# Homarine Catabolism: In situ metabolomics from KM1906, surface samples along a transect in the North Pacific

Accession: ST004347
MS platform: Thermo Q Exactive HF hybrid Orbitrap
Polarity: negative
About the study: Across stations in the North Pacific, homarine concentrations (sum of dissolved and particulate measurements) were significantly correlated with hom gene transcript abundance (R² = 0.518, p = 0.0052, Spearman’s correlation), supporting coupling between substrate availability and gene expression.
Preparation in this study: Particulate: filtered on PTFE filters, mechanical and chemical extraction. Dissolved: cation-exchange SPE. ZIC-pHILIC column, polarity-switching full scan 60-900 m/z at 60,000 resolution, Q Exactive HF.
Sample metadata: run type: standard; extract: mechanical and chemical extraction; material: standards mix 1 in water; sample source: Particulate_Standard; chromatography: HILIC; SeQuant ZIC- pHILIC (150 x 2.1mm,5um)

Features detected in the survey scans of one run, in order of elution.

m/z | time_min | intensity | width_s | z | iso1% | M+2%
292.192 | 5.44 | 8.9e4 | 126 | - | - | -
101.023 | 5.44 | 8.7e4 | 81 | - | - | -
474.286 | 5.44 | 7.3e4 | 16 | - | - | -
157.086 | 5.44 | 5.4e4 | 7 | - | - | -
72.992 | 5.47 | 6.0e4 | 27 | - | - | -
61.001 | 5.50 | 1.5e5 | 5 | - | - | -
165.022 | 5.50 | 9.7e4 | 56 | - | - | -
192.911 | 5.50 | 7.5e4 | 22 | - | - | -
300.980 | 5.50 | 7.0e4 | 7 | - | - | -
107.035 | 5.53 | 2.1e5 | 8 | - | - | -
82.040 | 5.53 | 1.6e5 | 9 | - | - | -
92.024 | 5.53 | 1.1e5 | 8 | - | - | -
339.904 | 5.53 | 8.4e4 | 31 | - | - | -
115.003 | 5.53 | 6.8e4 | 33 | - | - | -
61.001 | 5.56 | 2.1e5 | 47 | - | - | -
310.902 | 5.56 | 2.1e5 | 50 | - | - | -
241.218 | 5.56 | 9.4e4 | 34 | - | - | -
227.057 | 5.56 | 9.1e4 | 21 | - | - | -
151.039 | 5.56 | 7.7e4 | 33 | - | - | -
111.019 | 5.56 | 4.5e4 | 11 | - | - | -
313.931 | 5.58 | 2.0e5 | 65 | - | - | -
61.115 | 5.58 | 1.2e5 | 83 | - | - | -
112.998 | 5.58 | 1.2e5 | 35 | - | - | -
337.331 | 5.58 | 7.6e4 | 11 | - | - | -
141.000 | 5.59 | 3.1e5 | 296 | - | - | -
92.049 | 5.59 | 2.7e5 | 126 | - | - | -
93.018 | 5.59 | 1.2e5 | 11 | - | - | -
135.035 | 5.59 | 8.2e4 | 34 | - | - | -
117.055 | 5.59 | 5.7e4 | 21 | - | - | -
227.071 | 5.63 | 1.4e5 | 24 | - | - | -
276.932 | 5.63 | 6.8e4 | 13 | - | - | -
215.082 | 5.63 | 6.4e4 | 9 | - | - | -
288.909 | 5.64 | 1.2e5 | 39 | - | - | -
257.925 | 5.64 | 7.9e4 | 11 | - | - | -
129.055 | 5.64 | 7.9e4 | 23 | - | - | -
211.063 | 5.64 | 7.1e4 | 16 | - | - | -
196.903 | 5.64 | 4.9e4 | 11 | - | - | -
127.075 | 5.66 | 5.4e4 | 11 | - | - | -
212.236 | 5.67 | 3.0e5 | 15 | - | - | -
117.091 | 5.67 | 2.0e5 | 95 | - | - | -
93.019 | 5.67 | 8.0e4 | 9 | - | - | -
95.028 | 5.67 | 7.5e4 | 42 | - | - | -
63.961 | 5.67 | 7.1e4 | 30 | - | - | -
212.018 | 5.69 | 1.4e5 | 313 | - | - | -
80.011 | 5.69 | 9.9e4 | 32 | - | - | -
215.083 | 5.69 | 7.1e4 | 5 | - | - | -
114.019 | 5.69 | 5.3e4 | 8 | - | - | -
91.980 | 5.69 | 5.1e4 | 9 | - | - | -
107.035 | 5.72 | 1.5e5 | 8 | - | - | -
68.013 | 5.72 | 7.3e4 | 11 | - | - | -
286.912 | 5.73 | 1.9e5 | 68 | - | - | -
117.018 | 5.75 | 7.9e4 | 43 | - | - | -
94.931 | 5.75 | 7.9e4 | 24 | - | - | -
411.090 | 5.75 | 7.5e4 | 32 | - | - | -
61.001 | 5.76 | 2.0e5 | 26 | - | - | -
336.899 | 5.76 | 1.7e5 | 55 | - | - | -
212.133 | 5.76 | 1.3e5 | 58 | - | - | -
138.019 | 5.76 | 1.2e5 | 9 | - | - | -
157.011 | 5.78 | 1.1e5 | 51 | - | - | -
61.036 | 5.78 | 7.4e4 | 14 | - | - | -
96.969 | 5.78 | 7.1e4 | 18 | - | - | -
75.008 | 5.79 | 2.4e5 | 108 | - | - | -
210.932 | 5.79 | 1.8e5 | 66 | - | - | -
93.019 | 5.79 | 7.5e4 | 6 | - | - | -
157.086 | 5.79 | 7.5e4 | 16 | - | - | -
174.954 | 5.81 | 1.7e5 | 60 | - | - | -
192.911 | 5.81 | 8.4e4 | 23 | - | - | -
61.018 | 5.82 | 1.4e5 | 10 | - | - | -
123.055 | 5.84 | 7.4e4 | 16 | - | - | -
171.102 | 5.84 | 5.7e4 | 6 | - | - | -
312.172 | 5.85 | 8.3e4 | 16 | - | - | -
146.024 | 5.85 | 6.6e4 | 14 | - | - | -
474.843 | 5.88 | 5.8e4 | 13 | - | - | -
160.097 | 5.90 | 9.3e4 | 41 | - | - | -
212.132 | 5.91 | 1.4e5 | 31 | - | - | -
397.989 | 5.91 | 9.8e4 | 34 | - | - | -
474.286 | 5.91 | 6.9e4 | 17 | - | - | -
78.973 | 5.91 | 6.4e4 | 7 | - | - | -
233.924 | 5.91 | 6.2e4 | 32 | - | - | -
278.125 | 5.93 | 1.1e5 | 24 | - | - | -
290.001 | 5.96 | 1.6e5 | 26 | - | - | -
269.249 | 5.96 | 8.7e4 | 35 | - | - | -
300.980 | 5.96 | 6.6e4 | 10 | - | - | -
109.941 | 5.96 | 6.3e4 | 8 | - | - | -
155.946 | 5.98 | 1.3e5 | 16 | - | - | -
139.937 | 5.98 | 5.7e4 | 9 | - | - | -
61.027 | 5.98 | 5.0e4 | 8 | - | - | -
471.943 | 5.99 | 1.1e5 | 9 | - | - | -
350.861 | 5.99 | 5.8e4 | 6 | - | - | -
129.055 | 6.01 | 8.0e4 | 33 | - | - | -
227.058 | 6.01 | 7.8e4 | 29 | - | - | -
95.028 | 6.01 | 7.5e4 | 9 | - | - | -
241.218 | 6.01 | 7.4e4 | 46 | - | - | -
293.176 | 6.02 | 1.9e5 | 176 | - | - | -
265.157 | 6.02 | 6.9e4 | 32 | - | - | -
198.954 | 6.04 | 9.7e4 | 22 | - | - | -
211.067 | 6.04 | 6.4e4 | 9 | - | - | -
87.008 | 6.04 | 6.4e4 | 23 | - | - | -
93.044 | 6.05 | 6.1e4 | 8 | - | - | -
474.287 | 6.07 | 6.6e4 | 7 | - | - | -
